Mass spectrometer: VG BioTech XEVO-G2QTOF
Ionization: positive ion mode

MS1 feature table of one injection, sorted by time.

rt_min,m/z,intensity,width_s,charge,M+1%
3.90,456.195,3.8e2,1,-,-
3.90,624.281,7.0e2,1,-,-
3.90,191.143,6.8e2,1,-,-
3.90,225.146,7.3e2,1,1,16
3.91,343.081,8.9e2,3,-,-
3.91,535.139,1.0e3,1,1,27
3.91,343.077,8.2e2,1,-,-
3.91,535.145,1.1e3,3,1,24
3.91,606.274,5.1e2,2,-,-
3.91,355.106,4.3e2,3,-,-
3.91,613.160,4.3e2,1,-,-
3.91,483.199,4.2e2,1,-,-
3.91,581.165,4.0e2,1,-,-
3.91,563.159,5.5e2,3,-,-
3.91,407.076,6.4e2,1,-,-
3.91,314.139,5.8e2,1,-,-
3.91,191.140,5.5e2,1,-,-
3.91,581.175,5.2e2,2,-,-
3.92,628.176,6.8e2,1,-,-
3.92,369.116,7.2e2,3,-,-
3.92,932.254,5.1e2,2,-,-
3.92,130.964,3.9e2,2,-,-
3.93,465.199,3.9e2,2,1,35
3.93,511.197,4.6e2,1,-,-
3.93,628.175,5.6e2,1,-,-
3.93,465.092,7.4e2,1,-,-
3.93,932.231,4.9e2,2,-,-
3.93,650.224,4.7e2,1,-,-
3.94,169.978,3.9e2,3,-,-
3.94,163.133,1.1e3,3,-,-
3.94,768.312,4.2e2,1,-,-
3.94,370.242,7.7e2,2,-,-
3.94,613.177,4.6e2,1,-,-
3.95,627.181,1.1e3,1,-,-
3.95,191.144,1.1e3,3,-,-
3.95,209.155,9.8e2,2,1,13
3.95,932.243,6.8e2,2,-,-
3.95,133.102,4.7e2,2,-,-
3.95,624.274,4.4e2,2,-,-
3.95,186.957,4.4e2,2,-,-
3.95,128.951,5.3e2,2,-,-
3.95,130.010,3.9e2,1,-,-
3.96,611.152,1.0e3,1,-,-
3.96,627.169,6.4e2,1,-,-
3.96,130.967,6.4e2,5,-,-
3.96,169.974,4.0e2,1,-,-
3.97,289.165,5.0e2,1,-,-
3.97,207.141,5.5e2,1,-,-
3.97,627.180,4.3e2,1,1,40
3.97,235.133,4.0e2,3,-,-
3.97,206.084,3.9e2,1,-,-
3.97,303.054,3.9e2,2,-,-
3.97,253.144,6.5e2,2,-,-
3.98,158.003,7.3e2,3,-,-
3.98,611.157,5.4e2,0,-,-
3.98,355.098,4.1e2,3,-,-
3.98,582.153,3.9e2,1,-,-
3.98,227.127,4.2e2,2,-,-
3.98,206.084,4.1e2,1,-,-
3.98,303.051,3.9e2,2,-,-
3.99,433.113,8.3e2,2,-,-
3.99,207.137,5.5e2,2,-,-
3.99,287.052,4.2e2,1,-,-
3.99,207.141,5.3e2,1,-,-
3.99,503.184,5.0e2,2,-,-
4.00,503.193,5.6e2,2,-,-
4.00,650.225,5.0e2,2,-,-
4.00,130.968,5.0e2,3,-,-
4.00,343.081,8.5e2,5,-,-
4.01,111.020,6.9e2,1,-,-
4.01,219.104,9.9e2,1,-,-
4.01,191.141,4.7e2,1,1,19
4.02,355.107,4.7e2,1,-,-
4.02,652.235,5.2e2,3,1,31
4.02,171.991,3.9e2,1,-,-
4.03,355.101,4.9e2,2,-,-
4.03,158.003,5.9e2,5,-,-
4.03,343.077,5.5e2,2,-,-
4.04,128.951,5.8e2,2,-,-
4.04,147.045,4.0e2,1,-,-
4.04,917.396,4.5e2,1,-,-
4.04,733.918,5.9e2,2,-,-
4.04,734.120,5.2e2,1,-,-
4.04,130.965,4.6e2,2,-,-
4.05,581.142,9.1e2,1,-,-
4.05,917.136,4.4e2,1,-,-
4.05,734.329,4.2e2,2,-,-
4.05,449.101,8.6e2,1,-,-
4.05,110.020,5.4e2,3,-,-
4.06,227.180,6.6e2,2,-,-
4.06,733.717,6.4e2,1,-,-
4.06,169.978,4.7e2,4,-,-
4.07,301.035,7.6e2,2,-,-
4.07,503.059,6.0e2,2,-,-
4.07,130.968,5.6e2,1,-,-
4.07,302.039,5.1e2,2,-,-
4.07,227.184,5.7e2,1,-,-
4.07,163.035,4.4e2,1,-,-
4.07,227.166,4.1e2,1,-,-
4.08,1070.371,6.1e2,1,-,-
4.08,289.068,5.2e2,2,-,-
4.08,467.107,9.4e2,2,1,15
4.08,301.030,5.8e2,2,-,-
4.08,518.009,4.0e2,2,-,-
4.08,607.149,4.2e2,2,1,24
4.08,588.256,4.1e2,1,-,-
4.08,271.630,3.9e2,1,-,-
4.09,285.628,6.6e2,2,-,-
4.09,110.022,6.3e2,1,-,-
4.09,588.269,4.4e2,2,-,-
4.09,289.063,4.9e2,1,-,-
4.09,209.155,6.1e2,2,-,-
4.10,271.638,4.0e2,1,-,-
4.10,452.123,1.1e3,1,-,-
4.10,447.087,6.6e2,1,-,-
4.10,466.101,7.7e2,1,-,-
4.11,182.985,4.4e2,2,-,-
4.11,226.182,8.1e2,1,1,23
4.11,447.093,7.2e2,1,-,-
4.11,110.020,6.7e2,2,-,-
4.11,950.134,4.0e2,1,-,-
4.12,950.116,5.7e2,3,-,-
4.12,608.269,5.3e2,1,-,-
4.12,951.118,4.9e2,2,-,-
4.12,191.143,7.3e2,4,-,-
4.12,285.041,6.7e2,3,1,23
4.12,209.154,4.3e2,2,-,-
4.13,466.111,5.1e2,1,-,-
4.13,1346.311,3.8e2,2,1,26
4.13,544.052,4.4e2,2,-,-
4.13,448.101,9.2e2,3,-,-
4.14,449.062,5.1e2,3,-,-
4.14,465.107,9.0e2,2,-,-
4.14,304.051,4.1e2,1,-,-
4.15,285.037,6.2e2,2,-,-
4.15,625.158,7.9e2,4,-,-
4.16,288.059,8.4e2,2,-,-
4.16,111.020,6.9e2,4,-,-
4.16,625.171,4.4e2,2,1,59
4.16,452.120,4.1e2,2,-,-
4.17,465.111,4.0e2,2,-,-
4.19,169.978,4.9e2,2,-,-
4.19,163.039,6.2e2,3,-,-
4.19,653.160,4.3e2,2,-,-
4.19,613.194,6.8e2,3,1,25
4.19,595.157,3.8e2,2,-,-
4.20,835.274,1.0e3,2,-,-
4.20,315.134,7.0e2,2,-,-
4.20,582.214,4.7e2,1,-,-
4.20,169.976,4.2e2,1,-,-
4.21,315.137,4.5e2,1,-,-
4.21,158.003,6.2e2,1,-,-
4.21,666.211,4.5e2,2,-,-
4.21,595.180,5.8e2,2,-,-
4.21,128.951,5.2e2,4,-,-
4.21,233.114,5.0e2,1,-,-
4.22,836.268,4.6e2,1,1,30
4.22,527.190,3.8e2,1,-,-
4.23,835.277,7.4e2,1,-,-
4.23,625.159,6.2e2,2,-,-
4.23,287.052,8.4e2,1,-,-
4.24,527.188,6.0e2,2,-,-
4.24,625.167,6.1e2,1,1,29
4.24,186.954,4.0e2,1,-,-
4.24,552.102,1.1e3,2,-,-
4.24,301.035,4.7e2,2,-,-
4.24,706.237,4.8e2,2,-,-
4.25,652.242,7.2e2,2,-,-
4.25,287.055,5.9e2,4,1,24
4.25,652.256,3.9e2,1,1,42
4.26,705.234,1.1e3,2,-,-
4.26,130.007,4.2e2,0,-,-
4.27,112.018,4.6e2,1,-,-
4.27,581.219,4.0e2,1,-,-
4.27,405.132,3.9e2,1,-,-
4.27,551.091,7.9e2,1,-,-
4.27,128.951,4.5e2,4,-,-
4.27,109.102,4.1e2,2,-,-
4.27,197.116,5.3e2,2,-,-
4.28,551.112,9.3e2,1,-,-
4.28,581.208,7.6e2,1,-,-
4.28,287.049,4.9e2,1,-,-
4.28,151.111,7.0e2,2,-,-
4.28,547.215,4.1e2,1,-,-
4.28,501.207,3.8e2,2,-,-
4.29,511.201,5.7e2,1,-,-
4.29,581.217,5.6e2,1,-,-
4.29,303.049,3.9e2,1,-,-
4.30,511.196,7.3e2,1,-,-
4.30,483.202,5.4e2,1,-,-
4.30,493.183,4.1e2,1,-,-
4.30,501.222,4.3e2,1,-,-
4.31,341.146,3.9e2,1,-,-
4.31,291.089,5.2e2,3,-,-
4.31,529.191,4.8e2,1,-,-
4.31,581.208,4.7e2,1,-,-
4.31,650.226,5.1e2,2,-,-
4.31,611.167,6.0e2,1,-,-
4.32,450.114,8.9e2,2,-,-
4.32,655.164,4.2e2,1,-,-
4.33,163.039,7.1e2,9,-,-
4.33,192.143,4.5e2,1,-,-
4.33,177.055,4.0e2,3,-,-
4.34,705.250,4.5e2,1,-,-
4.34,610.175,4.7e2,1,-,-
4.34,637.160,4.0e2,1,-,-
4.34,609.154,7.2e2,1,-,-
4.34,581.199,5.0e2,2,-,-
4.34,595.186,4.9e2,1,1,37
4.34,409.157,6.4e2,1,-,-
4.34,565.158,4.9e2,2,-,-
4.34,182.985,3.9e2,1,-,-
4.34,501.205,3.8e2,1,-,-
4.35,648.212,4.6e2,3,1,67
4.35,149.134,4.5e2,4,-,-
4.35,288.060,4.0e2,0,-,-
4.35,484.200,3.9e2,1,-,-
4.36,450.106,4.7e2,1,-,-
4.36,169.978,4.6e2,8,-,-
4.36,416.259,5.0e2,2,1,28
4.36,563.195,4.9e2,2,-,-
4.36,158.000,5.2e2,1,-,-
4.37,134.106,5.2e2,2,-,-
4.37,424.117,4.7e2,1,-,-
4.37,648.205,4.4e2,1,-,-
4.37,303.055,3.8e2,1,-,-
4.37,372.206,4.0e2,1,-,-
4.37,688.278,4.0e2,1,-,-
4.37,288.057,4.9e2,1,-,-
4.37,565.213,3.9e2,1,-,-
4.38,288.061,4.8e2,2,-,-
4.38,141.091,5.5e2,4,-,-
4.38,705.238,6.8e2,3,-,-
4.39,450.114,7.5e2,3,1,38
4.39,158.003,6.0e2,3,-,-
4.39,371.212,5.2e2,1,-,-
4.39,405.134,5.0e2,1,-,-
4.40,606.262,9.7e2,2,1,33
4.40,375.234,4.0e2,2,1,32
4.41,141.089,4.1e2,1,-,-
4.41,595.173,4.0e2,1,-,-
4.42,606.255,1.1e3,2,-,-
4.42,130.967,5.4e2,3,-,-
4.43,479.118,5.2e2,2,-,-
4.43,930.926,4.4e2,1,-,-
4.43,416.260,6.0e2,2,1,23
4.43,744.942,4.8e2,2,-,-
4.43,371.207,8.2e2,1,-,-
4.43,1018.419,6.1e2,1,1,47
4.43,509.179,4.2e2,0,-,-
4.43,745.333,4.1e2,2,-,-
4.43,450.116,4.0e2,1,-,-
4.43,128.952,3.9e2,4,-,-
4.43,158.003,5.8e2,5,-,-
4.43,409.174,4.6e2,1,-,-
4.44,1018.402,3.9e2,1,-,-
4.44,409.159,8.3e2,2,-,-
4.44,416.265,4.9e2,2,-,-
4.44,169.978,3.8e2,4,-,-
4.44,745.128,3.8e2,1,-,-
4.44,583.221,6.4e2,1,-,-
4.44,186.955,5.1e2,2,-,-
4.44,606.273,5.1e2,1,-,-
4.45,371.215,4.3e2,1,-,-
4.45,745.140,5.9e2,2,-,-
4.45,151.114,4.2e2,3,-,-
4.45,651.207,4.0e2,2,-,-
4.45,836.282,7.4e2,1,-,-
4.45,930.911,5.8e2,1,-,-
4.45,930.666,4.5e2,2,-,-
4.45,610.163,4.4e2,1,-,-
4.45,128.949,4.2e2,2,-,-
4.45,816.278,3.9e2,1,-,-
4.45,816.266,5.0e2,2,-,-
4.46,650.200,8.4e2,1,-,-
4.46,210.158,4.2e2,1,-,-
4.46,565.211,9.7e2,1,-,-
4.47,565.204,1.0e3,1,-,-
4.47,186.959,4.4e2,1,-,-
4.48,209.148,5.9e2,1,-,-
4.48,745.128,4.3e2,3,-,-
4.48,609.154,5.1e2,1,-,-
4.48,584.222,4.9e2,1,-,-
4.48,565.213,9.0e2,2,-,-
4.49,632.193,4.8e2,0,-,-
4.49,141.092,4.2e2,1,-,-
4.49,606.268,3.8e2,1,-,-
4.50,272.071,5.1e2,1,-,-
4.50,678.243,7.6e2,3,-,-
4.50,664.218,5.0e2,1,-,-
4.50,678.236,5.7e2,2,-,-
4.50,273.070,4.6e2,1,-,-
4.50,157.998,3.9e2,1,-,-
4.50,158.006,5.3e2,1,-,-
4.50,130.967,4.5e2,6,-,-
4.50,651.216,4.4e2,1,-,-
4.50,424.125,3.8e2,1,-,-
4.51,664.203,8.2e2,2,-,-
4.51,173.136,5.8e2,1,-,-
4.51,273.079,5.5e2,2,-,-
4.51,618.237,4.6e2,1,-,-
4.51,410.162,6.6e2,1,-,-
4.52,417.266,4.5e2,1,-,-
4.52,835.271,9.7e2,1,-,-
4.52,632.207,1.1e3,2,-,-
4.52,134.105,1.0e3,3,-,-
4.52,450.111,6.3e2,3,-,-
4.52,425.123,4.2e2,1,-,-
4.52,149.133,9.7e2,3,-,-
4.52,660.244,5.1e2,2,-,-
4.53,173.132,9.3e2,3,-,-
4.53,834.251,8.3e2,1,-,-
4.53,651.216,7.8e2,2,-,-
4.53,135.080,5.5e2,3,-,-
4.53,741.405,4.3e2,0,-,-
4.53,632.189,6.0e2,1,1,43
4.53,353.194,4.2e2,1,-,-
4.53,393.184,4.1e2,2,-,-
4.53,135.117,4.2e2,3,-,-
4.53,424.116,7.6e2,1,-,-
4.53,434.120,9.5e2,1,-,-
4.53,1019.436,7.0e2,1,-,-
4.54,410.162,1.1e3,1,-,-
4.54,163.148,6.5e2,2,-,-
4.54,741.395,3.9e2,1,-,-
4.54,211.170,1.1e3,3,-,-
4.54,637.251,7.7e2,3,-,-
4.54,777.257,9.2e2,2,-,-
4.54,210.157,9.1e2,3,-,-
4.54,757.197,6.2e2,2,1,35
4.54,138.099,5.5e2,2,-,-
4.54,372.207,4.2e2,1,-,-
4.54,393.190,3.9e2,2,-,-
4.54,778.261,4.2e2,1,-,-
4.55,464.126,8.6e2,1,-,-
4.55,1019.384,3.8e2,1,1,44
4.55,1019.422,4.4e2,1,-,-
4.55,169.978,4.3e2,5,-,-
4.55,464.140,4.1e2,1,-,-
4.55,594.321,5.8e2,1,-,-
4.56,834.305,5.4e2,1,-,-
4.56,465.131,1.0e3,3,-,-
4.56,835.285,6.1e2,1,-,-
4.56,211.174,5.3e2,1,-,-
4.57,128.951,4.0e2,2,-,-
4.58,579.180,4.1e2,0,-,-
4.58,287.056,3.9e2,2,-,-
4.58,678.237,1.1e3,2,1,32
4.58,650.241,4.2e2,0,-,-
4.58,158.003,6.0e2,5,-,-
4.58,835.301,4.9e2,1,-,-
4.58,707.233,4.7e2,3,-,-
4.58,447.219,4.0e2,3,-,-
4.58,836.293,3.8e2,1,-,-
4.58,535.106,8.1e2,2,-,-
4.58,182.986,4.0e2,1,-,-
4.59,706.228,8.4e2,2,-,-
4.59,678.250,6.8e2,1,-,-
4.59,186.957,4.2e2,5,-,-
4.59,836.272,3.9e2,1,-,-
4.59,449.112,6.9e2,1,-,-
4.60,535.113,7.5e2,1,-,-
4.60,301.070,4.7e2,1,-,-
4.60,636.255,3.9e2,2,-,-
4.60,835.270,8.4e2,2,-,-
4.60,158.000,4.4e2,1,-,-
4.60,608.285,3.8e2,1,-,-
4.60,449.098,6.1e2,1,1,25
4.61,133.099,3.8e2,1,-,-
4.61,449.104,9.0e2,1,-,-
4.61,625.158,6.9e2,1,-,-
4.62,625.167,4.0e2,1,-,-
4.62,163.039,5.7e2,9,-,-
4.62,608.283,4.2e2,2,-,-
4.63,565.210,5.3e2,1,-,-
4.64,625.157,7.0e2,1,-,-
4.64,119.084,4.7e2,1,-,-
4.64,634.232,5.5e2,1,-,-
4.65,158.000,5.2e2,1,-,-
4.65,169.978,4.1e2,1,-,-
4.65,510.184,4.3e2,2,-,-
4.65,169.974,3.8e2,1,-,-
4.66,163.039,4.1e2,2,-,-
4.66,777.244,6.7e2,2,-,-
4.66,186.957,4.8e2,2,-,-
4.67,110.020,5.6e2,3,-,-
4.67,590.276,5.2e2,1,-,-
4.68,128.952,4.1e2,3,-,-
4.68,509.175,7.1e2,2,-,-
4.68,158.003,6.4e2,7,-,-
4.71,664.199,5.9e2,2,-,-
4.71,112.018,3.8e2,4,-,-
4.71,545.202,9.7e2,3,-,-
4.71,606.274,6.1e2,3,-,-
4.71,662.257,5.0e2,3,-,-
4.71,662.244,5.8e2,3,-,-
4.71,633.230,4.3e2,1,-,-
4.72,834.259,9.1e2,3,1,46
4.72,836.294,5.6e2,1,-,-
4.72,527.183,5.6e2,1,-,-
